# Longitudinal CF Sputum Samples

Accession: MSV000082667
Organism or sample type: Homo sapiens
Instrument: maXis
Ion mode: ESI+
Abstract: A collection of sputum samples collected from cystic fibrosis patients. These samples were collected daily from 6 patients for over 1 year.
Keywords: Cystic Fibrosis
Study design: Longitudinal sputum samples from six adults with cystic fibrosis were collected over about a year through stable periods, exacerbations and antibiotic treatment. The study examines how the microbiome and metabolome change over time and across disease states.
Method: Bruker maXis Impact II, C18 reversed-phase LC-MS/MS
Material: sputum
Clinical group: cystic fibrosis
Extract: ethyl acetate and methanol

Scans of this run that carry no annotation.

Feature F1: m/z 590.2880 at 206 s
	102.048=0.17
	110.065=0.22
	129.098=0.26
	136.072=1.00
	182.078=0.54
	185.163=0.21
	239.104=0.91
	240.103=0.19
	293.109=0.26
	322.146=0.14
	340.156=0.29
	350.135=0.43
	351.143=0.15
	368.144=0.22
	406.712=0.16
	421.216=0.37
	439.229=0.52
	463.229=0.15
	499.743=0.21
	531.208=0.17
	585.298=0.15
	590.292=0.28

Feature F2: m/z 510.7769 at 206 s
	86.093=0.12
	129.098=0.15
	132.096=0.13
	136.073=0.12
	173.127=0.08
	201.124=0.17
	215.132=0.11
	226.116=0.19
	229.115=0.09
	231.165=0.24
	249.100=0.13
	266.122=0.25
	267.142=0.13
	323.146=0.10
	331.174=0.13
	338.135=0.18
	355.160=0.16
	395.697=0.26
	396.199=0.12
	408.232=0.27
	436.227=1.00
	437.231=0.34

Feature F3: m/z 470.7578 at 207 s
	86.091=0.18
	103.050=0.13
	110.066=0.58
	120.076=1.00
	129.098=0.79
	130.061=0.19
	132.098=0.22
	136.072=0.49
	159.087=0.55
	170.057=0.33
	190.063=0.16
	215.135=0.25
	229.152=0.15
	233.163=0.47
	235.119=0.16
	237.122=0.56
	260.193=0.19
	283.140=0.36
	397.672=0.17
	446.260=0.34
	460.195=0.25
	460.700=0.24

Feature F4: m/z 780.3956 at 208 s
	213.127=0.05
	229.153=0.05
	244.130=0.05
	345.173=0.06
	399.225=0.05
	432.215=0.08
	492.739=0.05
	541.278=0.05
	582.809=0.05
	583.006=0.05
	639.851=0.05
	662.334=0.05
	717.329=0.06
	735.379=0.05
	741.385=0.05
	757.047=0.05
	771.393=0.05
	776.388=0.06
	777.362=0.16
	777.417=0.07
	778.383=0.15
	780.393=1.00

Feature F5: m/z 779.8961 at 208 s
	201.118=0.03
	215.135=0.04
	231.103=0.03
	238.125=0.03
	317.144=0.03
	325.247=0.03
	571.293=0.04
	576.331=0.04
	581.266=0.04
	611.341=0.03
	648.356=0.04
	679.375=0.03
	696.338=0.04
	735.878=0.03
	740.391=0.04
	760.360=0.03
	776.409=0.04
	777.376=0.16
	777.464=0.03
	778.116=0.04
	778.380=0.09
	779.894=1.00

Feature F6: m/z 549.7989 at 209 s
	86.093=0.34
	102.049=0.21
	110.068=0.21
	120.075=0.50
	129.100=0.28
	130.062=0.18
	159.089=0.31
	173.086=0.26
	185.162=0.60
	187.140=0.18
	213.158=0.41
	215.136=0.36
	229.118=0.19
	229.153=0.30
	235.105=0.20
	235.139=0.29
	263.136=1.00
	325.149=0.26
	417.712=0.40
	418.213=0.33
	489.264=0.24
	549.794=0.23

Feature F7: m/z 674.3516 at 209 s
	86.090=0.21
	116.068=0.28
	120.077=0.23
	195.111=0.13
	212.103=0.19
	217.130=0.63
	225.094=0.14
	226.120=0.18
	229.148=0.23
	245.124=0.51
	246.127=0.17
	263.135=0.29
	264.136=0.20
	313.153=0.21
	342.190=0.14
	410.193=0.15
	430.227=0.46
	480.752=0.13
	509.268=0.14
	527.281=0.95
	528.291=0.19
	674.351=1.00

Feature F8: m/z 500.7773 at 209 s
	86.094=0.21
	110.069=0.30
	120.076=0.20
	129.098=0.52
	136.072=0.27
	159.086=1.00
	173.126=0.84
	185.091=0.18
	201.120=0.26
	215.138=0.82
	216.142=0.22
	226.151=0.19
	254.112=0.23
	272.124=0.18
	298.146=0.17
	302.166=0.17
	315.178=0.57
	324.150=0.19
	400.216=0.19
	417.714=0.22
	486.255=0.32
	487.267=0.24

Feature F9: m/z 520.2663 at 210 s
	84.075=0.15
	86.091=0.25
	110.067=0.49
	115.045=0.26
	120.076=1.00
	129.098=0.69
	136.070=0.22
	157.057=0.77
	171.108=0.23
	173.091=0.17
	175.067=0.62
	203.062=0.55
	209.098=0.32
	223.152=0.17
	237.121=0.69
	260.085=0.24
	286.139=0.15
	286.174=0.15
	322.187=0.18
	351.212=0.22
	379.209=0.33
	494.237=0.16

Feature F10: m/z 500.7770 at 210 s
	121.079=0.08
	129.098=0.31
	136.072=0.10
	157.092=0.11
	159.090=0.28
	173.126=0.82
	185.089=0.08
	187.140=0.10
	189.085=0.08
	201.121=0.31
	215.137=1.00
	226.150=0.08
	229.161=0.08
	258.141=0.09
	285.121=0.08
	298.154=0.13
	302.170=0.09
	315.180=0.15
	400.219=0.16
	428.216=0.09
	486.255=0.47
	487.271=0.15

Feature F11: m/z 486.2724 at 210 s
	86.090=0.19
	110.066=0.39
	118.080=0.23
	129.099=0.91
	136.072=1.00
	156.072=0.31
	157.093=0.28
	183.150=0.20
	185.129=0.21
	186.083=0.38
	201.118=0.19
	207.111=0.87
	215.136=0.67
	226.120=0.19
	228.131=0.21
	240.134=0.20
	257.123=0.31
	266.158=0.21
	319.140=0.24
	337.199=0.27
	413.209=0.21
	429.222=0.20

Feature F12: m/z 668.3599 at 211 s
	110.066=0.15
	120.077=0.15
	129.097=0.17
	136.070=0.29
	167.084=0.21
	184.105=0.14
	201.123=0.23
	212.102=0.41
	213.103=0.16
	215.142=0.29
	226.116=0.10
	227.101=0.11
	229.111=0.12
	229.152=1.00
	243.135=0.12
	245.076=0.10
	248.097=0.10
	275.127=0.10
	279.146=0.10
	440.251=0.21
	441.252=0.12
	532.261=0.14
